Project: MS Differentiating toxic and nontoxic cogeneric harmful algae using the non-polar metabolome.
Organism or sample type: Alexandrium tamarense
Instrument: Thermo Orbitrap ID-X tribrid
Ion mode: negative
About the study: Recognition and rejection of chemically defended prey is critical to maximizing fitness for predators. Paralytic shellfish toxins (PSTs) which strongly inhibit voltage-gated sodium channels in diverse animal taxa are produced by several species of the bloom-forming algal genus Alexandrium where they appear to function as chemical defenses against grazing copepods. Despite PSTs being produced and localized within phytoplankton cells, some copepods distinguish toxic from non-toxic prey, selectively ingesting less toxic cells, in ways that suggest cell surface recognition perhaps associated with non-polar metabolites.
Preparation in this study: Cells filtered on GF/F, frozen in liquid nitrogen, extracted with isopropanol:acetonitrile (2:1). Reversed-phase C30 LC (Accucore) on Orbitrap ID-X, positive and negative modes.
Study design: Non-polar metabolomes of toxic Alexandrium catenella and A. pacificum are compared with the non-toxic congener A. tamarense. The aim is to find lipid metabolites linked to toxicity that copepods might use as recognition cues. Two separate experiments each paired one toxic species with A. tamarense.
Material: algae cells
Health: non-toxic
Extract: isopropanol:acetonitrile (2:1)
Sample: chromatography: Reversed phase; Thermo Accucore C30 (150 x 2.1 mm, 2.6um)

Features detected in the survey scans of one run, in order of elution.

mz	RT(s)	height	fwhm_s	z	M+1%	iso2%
861.434	112	1.2e5	6	1	67	-
726.382	112	1.1e5	4	-	-	-
362.237	112	1.1e5	6	-	-	-
645.220	112	7.9e4	6	-	-	-
863.426	113	4.3e5	10	-	-	-
159.975	113	2.7e5	10	-	-	-
519.274	113	2.3e5	5	1	27	-
1023.732	113	1.4e5	3	-	-	-
825.451	113	1.2e5	4	-	-	-
831.454	113	1.0e5	13	-	-	-
1049.533	113	1.0e5	8	-	-	-
923.465	113	9.9e4	6	-	-	-
411.242	113	9.4e4	5	-	-	-
344.231	113	8.8e4	9	-	-	-
673.338	113	7.9e4	8	1	52	-
536.372	114	4.1e5	4	1	15	-
826.460	114	3.4e5	6	1	54	-
541.279	114	2.0e5	4	-	-	-
689.445	114	1.8e5	4	1	47	-
757.511	114	1.7e5	7	-	-	-
422.240	114	8.7e4	7	-	-	-
829.438	114	8.6e4	11	-	-	-
1174.547	114	8.0e4	4	-	-	-
368.999	114	7.8e4	18	-	-	-
443.244	114	2.2e5	4	1	28	-
962.490	114	1.9e5	6	1	60	-
1263.360	114	1.6e5	5	1	118	88
723.305	114	9.1e4	4	-	-	-
295.228	114	8.0e4	6	-	-	-
861.410	115	4.3e5	8	1	53	-
629.225	115	3.6e5	3	1	38	-
341.206	115	2.6e5	4	-	-	-
824.447	115	2.2e5	6	-	-	-
835.416	115	2.1e5	4	1	44	-
862.469	115	1.7e5	7	-	-	-
869.548	115	1.5e5	6	1	51	-
985.551	115	1.3e5	3	-	-	-
823.543	115	1.3e5	6	-	-	-
699.357	115	1.1e5	4	-	-	-
587.268	115	8.7e4	4	-	-	-
903.530	115	7.9e4	2	-	-	-
935.465	115	2.0e5	7	1	51	-
891.457	115	1.8e5	4	1	46	45
399.218	115	1.7e5	6	1	35	-
353.215	115	1.7e5	7	-	-	-
875.444	115	1.5e5	20	-	-	-
889.441	115	1.1e5	9	-	-	-
969.433	115	1.1e5	2	-	-	-
439.286	115	1.1e5	5	-	-	-
758.514	115	9.1e4	7	-	-	-
683.032	115	8.8e4	13	-	-	-
242.987	115	7.9e4	34	-	-	-
783.162	116	2.0e5	3	1	61	-
851.447	116	1.8e5	6	1	46	-
1247.365	116	1.7e5	3	1	116	58
463.286	116	1.0e5	6	-	-	-
681.419	116	9.6e4	3	-	-	-
737.172	116	3.5e5	6	1	51	-
1293.371	116	1.9e5	4	1	104	80
659.155	116	1.4e5	6	-	-	-
308.998	116	1.2e5	14	-	-	-
1053.510	116	1.0e5	15	1	61	-
549.278	116	8.1e4	3	-	-	-
672.185	117	4.0e5	7	1	30	-
402.114	117	2.4e5	4	-	-	-
547.380	117	2.0e5	4	1	32	-
264.161	117	1.5e5	10	-	-	-
917.435	117	1.3e5	2	-	-	-
405.017	117	1.2e5	32	-	-	-
407.187	117	1.1e5	6	-	-	-
483.274	117	1.1e5	4	-	-	-
349.205	117	1.1e5	4	-	-	-
1043.499	117	1.0e5	6	-	-	-
415.001	117	8.2e4	18	-	-	-
579.027	117	8.2e4	23	-	-	-
419.032	117	8.0e4	14	-	-	-
693.437	117	7.8e4	12	-	-	-
739.394	117	4.0e5	6	1	40	-
536.345	117	2.7e5	5	1	28	-
343.227	117	2.5e5	8	-	-	-
860.452	117	2.0e5	16	-	-	-
969.556	117	1.7e5	4	1	94	-
767.426	117	1.7e5	6	1	43	-
229.196	117	1.5e5	5	-	-	-
819.421	117	1.5e5	10	1	61	-
417.211	117	1.1e5	9	-	-	-
701.373	117	8.3e4	8	-	-	-
418.109	117	8.0e4	2	-	-	-
1158.551	118	4.6e5	3	1	100	35
1299.541	118	3.3e5	3	1	95	52
391.001	118	1.3e5	38	-	-	-
474.331	118	8.2e4	6	-	-	-
828.567	119	2.8e5	4	1	58	-
928.485	119	1.1e5	7	1	66	-
465.018	119	7.8e4	67	-	-	-
588.375	119	2.5e5	5	-	-	-
648.344	119	1.2e5	6	1	48	-
762.553	119	1.2e5	3	-	-	-
425.327	119	1.0e5	10	-	-	-
795.417	119	8.2e4	3	-	-	-
823.443	120	4.1e5	7	-	-	-
274.190	120	2.5e5	6	-	-	-
1310.803	120	1.8e5	3	1	52	-
699.381	120	1.6e5	4	-	-	-
1091.719	120	1.2e5	4	-	-	-
476.302	120	3.2e5	4	1	31	-
1513.099	120	2.4e5	3	1	110	53
1654.089	120	1.7e5	4	1	128	94
544.290	120	1.3e5	3	-	-	-
664.322	120	1.0e5	4	-	-	-
430.297	120	8.8e4	3	-	-	-
429.286	121	2.5e5	5	1	29	-
397.332	121	1.6e5	5	-	-	-
771.396	121	1.4e5	4	1	55	-
1795.076	121	1.2e5	4	1	148	88
1479.901	121	1.0e5	3	2	130	-
461.364	121	9.2e4	3	-	-	-
727.394	121	8.7e4	11	-	-	-
445.260	121	8.2e4	7	-	-	-
629.348	121	4.9e5	6	1	36	-
1305.711	121	3.4e5	4	2	102	-
1550.391	121	1.4e5	3	2	170	-
1235.216	121	1.3e5	3	2	132	-
395.244	121	1.3e5	4	-	-	-
1866.574	121	1.2e5	2	-	-	-
637.287	121	9.1e4	5	-	-	-
381.231	122	4.1e5	4	1	20	-
333.220	122	2.9e5	4	1	29	42
692.459	122	2.8e5	4	1	36	-
990.532	122	1.7e5	5	2	160	-
1937.069	122	1.1e5	3	1	51	-
735.501	122	1.1e5	2	-	-	-
543.334	122	1.1e5	11	-	-	-
521.290	122	9.7e4	4	-	-	-
450.359	122	2.5e5	4	1	29	-
883.452	122	1.6e5	4	1	42	-
425.252	122	1.4e5	4	-	-	-
879.431	122	1.3e5	14	1	46	-
239.060	122	1.2e5	4	-	-	-
710.505	122	1.0e5	3	-	-	-
276.992	122	1.0e5	27	-	-	-
226.995	122	9.1e4	27	-	-	-
508.178	122	8.9e4	3	-	-	-
1188.563	122	7.9e4	4	1	79	-
689.246	123	4.8e5	4	1	44	16
705.242	123	2.3e5	4	1	40	-
580.339	123	2.1e5	3	1	41	-
887.481	123	1.4e5	18	1	53	-
451.251	123	1.3e5	4	-	-	-
413.270	123	1.3e5	4	-	-	-
759.396	123	1.2e5	5	1	40	-
717.422	123	8.1e4	4	-	-	-
618.385	124	1.3e5	9	-	-	-
473.004	124	1.0e5	28	-	-	-
701.200	124	9.7e4	7	-	-	-
646.417	124	8.0e4	4	-	-	-
425.258	124	4.2e5	4	1	22	-
773.412	124	2.7e5	5	1	60	-
769.441	124	1.7e5	6	1	46	-
1128.541	124	1.0e5	3	1	69	-
895.474	124	1.0e5	6	-	-	-
404.130	124	8.9e4	4	-	-	-
560.380	125	2.5e5	6	1	35	-
275.202	125	1.9e5	4	-	-	-
661.485	125	1.6e5	4	1	49	-
743.341	125	1.5e5	7	1	42	-
891.457	125	1.2e5	7	-	-	-
1286.565	125	1.1e5	3	-	-	-
878.503	125	9.0e4	8	-	-	-
833.425	125	8.9e4	3	-	-	-
1329.550	125	8.6e4	4	-	-	-
1314.559	125	8.2e4	3	-	-	-
665.325	125	4.5e5	5	1	43	35
1269.530	125	4.3e5	6	1	85	57
861.466	125	3.2e5	15	-	-	-
756.490	125	2.6e5	5	1	35	-
383.328	125	2.3e5	4	-	-	-
809.436	125	2.0e5	4	1	64	-
1083.490	125	1.1e5	3	1	81	-
963.496	125	8.8e4	4	-	-	-
538.316	126	4.6e5	5	1	38	-
375.127	126	4.1e5	3	-	-	-
375.236	126	3.1e5	3	-	-	-
469.285	126	2.9e5	4	-	-	-
670.417	126	2.5e5	5	1	40	-
515.339	126	2.1e5	4	-	-	-
746.359	126	2.1e5	5	2	82	-
381.247	126	1.5e5	7	-	-	-
401.235	126	1.5e5	5	-	-	-
915.383	126	1.4e5	3	-	-	-
893.457	126	1.1e5	4	-	-	-
493.070	126	1.0e5	6	-	-	-
692.344	126	1.0e5	4	-	-	-
875.483	126	8.0e4	4	-	-	-
610.473	126	2.8e5	2	-	-	-
1279.355	126	2.8e5	3	1	65	35
987.515	126	2.6e5	3	1	55	-
156.981	126	2.1e5	6	-	-	-
707.161	126	2.1e5	4	-	-	-
410.236	126	1.4e5	3	-	-	-
